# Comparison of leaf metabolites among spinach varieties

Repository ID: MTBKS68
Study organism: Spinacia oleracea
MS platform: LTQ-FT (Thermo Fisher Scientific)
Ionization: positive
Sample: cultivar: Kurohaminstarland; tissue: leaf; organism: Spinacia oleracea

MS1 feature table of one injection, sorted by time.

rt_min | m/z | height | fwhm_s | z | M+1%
11.64 | 609.300 | 4.5e3 | 21 | - | -
11.68 | 198.185 | 1.1e4 | 15 | - | -
11.68 | 610.210 | 8.9e3 | 42 | - | -
11.68 | 551.351 | 7.4e3 | 39 | - | -
11.77 | 174.131 | 7.3e3 | 13 | - | -
11.80 | 198.185 | 1.1e4 | 10 | - | -
11.80 | 607.264 | 6.7e3 | 30 | - | -
11.84 | 380.300 | 2.4e4 | 8 | - | -
11.84 | 304.640 | 9.4e3 | 20 | - | -
11.84 | 753.065 | 6.4e3 | 27 | - | -
11.87 | 132.101 | 3.2e4 | 8 | - | -
11.87 | 143.118 | 8.9e3 | 21 | - | -
11.90 | 338.253 | 1.5e4 | 11 | - | -
11.93 | 380.300 | 2.9e4 | 7 | - | -
11.93 | 810.898 | 1.5e4 | 38 | 2 | 69
11.96 | 381.035 | 1.0e4 | 29 | - | -
11.99 | 612.207 | 1.8e4 | 20 | - | -
12.01 | 610.210 | 1.3e4 | 17 | - | -
12.01 | 198.185 | 9.6e3 | 11 | - | -
12.06 | 696.233 | 2.3e4 | 11 | - | -
12.09 | 811.380 | 5.2e3 | 12 | - | -
12.12 | 380.032 | 3.9e4 | 23 | - | -
12.12 | 266.232 | 3.3e4 | 13 | - | -
12.12 | 188.019 | 1.1e4 | 20 | - | -
12.15 | 540.611 | 2.6e4 | 9 | 3 | 95
12.15 | 469.353 | 1.8e4 | 15 | - | -
12.15 | 198.185 | 1.2e4 | 7 | - | -
12.15 | 1139.648 | 9.2e3 | 15 | - | -
12.18 | 377.041 | 2.9e4 | 25 | - | -
12.18 | 294.263 | 1.2e4 | 9 | - | -
12.18 | 812.417 | 8.1e3 | 7 | - | -
12.24 | 223.440 | 1.4e4 | 19 | - | -
12.28 | 1495.697 | 4.2e4 | 15 | - | -
12.28 | 376.030 | 2.4e4 | 188 | - | -
12.28 | 174.131 | 1.7e4 | 15 | - | -
12.28 | 235.177 | 1.7e4 | 42 | - | -
12.28 | 609.266 | 1.5e4 | 32 | - | -
12.31 | 380.300 | 3.9e4 | 13 | - | -
12.31 | 810.446 | 1.1e4 | 12 | - | -
12.34 | 132.101 | 1.9e4 | 12 | - | -
